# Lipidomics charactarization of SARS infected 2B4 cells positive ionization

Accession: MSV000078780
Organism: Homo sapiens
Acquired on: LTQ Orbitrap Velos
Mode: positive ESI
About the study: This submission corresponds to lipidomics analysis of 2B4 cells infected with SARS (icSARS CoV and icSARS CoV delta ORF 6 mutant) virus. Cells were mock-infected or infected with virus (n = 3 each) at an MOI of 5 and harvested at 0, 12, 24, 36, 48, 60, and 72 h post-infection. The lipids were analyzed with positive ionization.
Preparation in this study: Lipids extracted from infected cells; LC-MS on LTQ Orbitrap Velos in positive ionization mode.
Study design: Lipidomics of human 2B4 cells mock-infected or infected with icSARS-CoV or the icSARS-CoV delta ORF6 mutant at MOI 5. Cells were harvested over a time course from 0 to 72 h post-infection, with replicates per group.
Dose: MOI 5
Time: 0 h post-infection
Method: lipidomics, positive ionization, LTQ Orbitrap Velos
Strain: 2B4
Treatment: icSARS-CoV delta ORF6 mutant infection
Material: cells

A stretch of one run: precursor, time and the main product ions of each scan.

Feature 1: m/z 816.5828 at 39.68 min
mz = [184.0293, 675.5650, 550.3271, 631.5741, 506.4592]
abundance = [1000, 202, 154, 132, 38]

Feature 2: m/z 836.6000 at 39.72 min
mz = [651.5417, 184.0009, 184.9861, 705.6705, 818.6600, 185.9843]
abundance = [1000, 754, 159, 44, 42, 40]

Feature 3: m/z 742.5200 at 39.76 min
mz = [601.5294, 184.0307, 600.5828, 599.5684, 683.4996, 602.2280]
abundance = [1000, 136, 124, 90, 51, 39]

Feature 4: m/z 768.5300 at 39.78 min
mz = [627.5323, 626.6167, 184.0047, 625.5818, 709.4926, 628.1713]
abundance = [1000, 142, 115, 80, 41, 39]

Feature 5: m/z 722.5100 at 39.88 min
mz = [364.2812, 359.2611, 704.5600, 184.0659]
abundance = [1000, 296, 161, 54]

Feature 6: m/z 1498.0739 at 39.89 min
mz = [766.6136, 808.6958, 792.7432, 732.6635, 690.6911, 740.6771, 707.6566, 758.6202, 791.6719, 790.8039]
abundance = [1000, 785, 555, 518, 502, 425, 396, 395, 347, 242]

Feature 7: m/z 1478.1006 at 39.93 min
mz = [758.6266, 720.5988, 746.6119, 732.6010, 772.6834, 734.6182, 1419.2113, 760.6116, 941.6991, 903.7338]
abundance = [1000, 847, 441, 369, 143, 113, 79, 71, 63, 36]

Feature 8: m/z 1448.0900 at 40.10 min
mz = [758.5645, 690.5378, 772.6027, 704.5558, 941.6296, 716.5671, 732.5518, 1389.0532, 873.6058, 691.2198]
abundance = [1000, 748, 130, 99, 82, 73, 68, 48, 37, 34]

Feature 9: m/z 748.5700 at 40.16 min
mz = [184.0719, 185.0754, 186.0761]
abundance = [1000, 243, 105]

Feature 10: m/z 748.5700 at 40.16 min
mz = [390.2685, 184.0101, 185.0105, 359.2369, 730.5452, 388.2444, 186.0091, 364.2445, 361.2152, 607.5380]
abundance = [1000, 981, 268, 263, 166, 159, 114, 70, 35, 33]

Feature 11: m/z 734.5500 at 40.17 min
mz = [184.0050, 185.0039, 186.0205]
abundance = [1000, 286, 126]

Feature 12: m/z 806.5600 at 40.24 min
mz = [184.0188, 747.5500, 623.5351, 746.6443, 651.5574]
abundance = [1000, 679, 136, 46, 34]

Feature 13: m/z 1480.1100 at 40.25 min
mz = [747.5962, 759.6043, 733.5625, 790.5947, 748.5747, 721.5809, 746.5925, 732.5928, 734.5756, 760.5875]
abundance = [1000, 717, 703, 671, 636, 613, 604, 541, 511, 481]

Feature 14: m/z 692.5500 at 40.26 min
mz = [183.9977, 184.9988, 186.0085, 636.4526, 692.5519, 452.3114, 551.4990]
abundance = [1000, 244, 108, 44, 37, 31, 30]

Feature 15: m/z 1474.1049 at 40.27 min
mz = [784.6207, 690.5374, 716.5969, 758.5874, 798.6460, 1415.1157, 704.6870, 967.7502, 783.7592, 873.6647]
abundance = [1000, 718, 298, 297, 156, 85, 77, 63, 63, 42]

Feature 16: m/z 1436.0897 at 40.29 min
mz = [746.5820, 690.5353, 760.6079, 704.5967, 929.6522, 716.6022, 720.5682, 873.6893, 1377.0588]
abundance = [1000, 852, 141, 132, 96, 78, 69, 54, 48]

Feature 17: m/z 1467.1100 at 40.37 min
mz = [747.5917, 746.5853, 720.5548, 721.5621, 761.6798, 734.5742, 760.6346, 735.5712, 733.6086, 1408.1602]
abundance = [1000, 977, 887, 871, 186, 182, 147, 125, 83, 76]

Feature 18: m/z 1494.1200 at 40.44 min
mz = [747.6169, 748.6158, 746.5991, 761.6178, 760.6395, 762.6140, 1435.1234, 930.7688, 931.7295]
abundance = [1000, 573, 537, 149, 107, 83, 70, 48, 44]

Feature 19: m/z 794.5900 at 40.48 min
mz = [184.0247, 653.5743, 185.0241, 735.5338, 652.6128, 186.0469, 651.5796, 611.5673]
abundance = [1000, 606, 198, 145, 77, 54, 39, 32]

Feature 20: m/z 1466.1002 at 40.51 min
mz = [746.5869, 720.5822, 734.5901, 760.6300, 733.5634, 929.7534, 1407.2041, 732.5553, 759.7066, 747.5791]
abundance = [1000, 946, 220, 183, 115, 82, 82, 55, 53, 53]

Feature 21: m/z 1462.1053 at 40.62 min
mz = [746.5693, 716.5760, 772.5975, 690.5215, 760.6777, 730.5881, 929.7324, 1403.0518, 704.6725, 899.6691]
abundance = [1000, 990, 341, 250, 158, 153, 101, 71, 61, 48]

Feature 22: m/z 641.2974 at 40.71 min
mz = [624.3005, 585.4193, 267.2194, 339.9544, 623.6732, 584.3867, 529.3881, 586.2275, 249.2077, 303.2350]
abundance = [1000, 905, 646, 242, 189, 73, 69, 49, 36, 31]

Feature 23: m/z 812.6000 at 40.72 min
mz = [184.0192, 185.0047, 627.5611, 753.5155, 186.0374, 671.5276, 769.5925]
abundance = [1000, 223, 204, 138, 65, 34, 32]

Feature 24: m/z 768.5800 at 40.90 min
mz = [184.0189, 709.4980, 627.5402, 184.9871, 585.5041, 626.5890, 186.0073, 527.3420, 625.5472, 528.3531]
abundance = [1000, 717, 675, 188, 137, 75, 66, 61, 54, 41]

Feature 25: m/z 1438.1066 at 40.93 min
mz = [692.6057, 746.6187, 706.5864, 760.6417, 929.6780, 732.5969, 747.6442, 691.5896, 1379.0525, 748.6530]
abundance = [1000, 714, 202, 133, 105, 85, 75, 68, 62, 54]

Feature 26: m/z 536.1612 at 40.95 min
mz = [299.0595, 281.0491, 149.0437, 415.0333, 344.9736, 359.0256, 167.0542, 221.0826, 223.0620, 341.0153]
abundance = [1000, 668, 453, 366, 248, 157, 140, 110, 93, 82]

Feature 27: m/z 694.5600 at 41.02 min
mz = [184.0719, 185.0754, 186.0762]
abundance = [1000, 284, 135]

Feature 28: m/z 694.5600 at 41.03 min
mz = [184.0124, 184.9960, 638.4308, 186.0122]
abundance = [1000, 337, 182, 150]

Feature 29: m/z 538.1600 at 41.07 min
mz = [149.0437, 301.0565, 299.0595, 283.0462, 281.0491, 346.9714, 300.0598, 167.0542, 282.0496, 417.0314]
abundance = [1000, 976, 897, 664, 623, 465, 458, 313, 301, 240]

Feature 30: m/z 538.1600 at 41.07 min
mz = [521.1184, 505.1257, 520.0400, 283.0300, 281.0233, 282.0193, 521.7237, 504.1681]
abundance = [1000, 378, 109, 107, 89, 51, 37, 32]
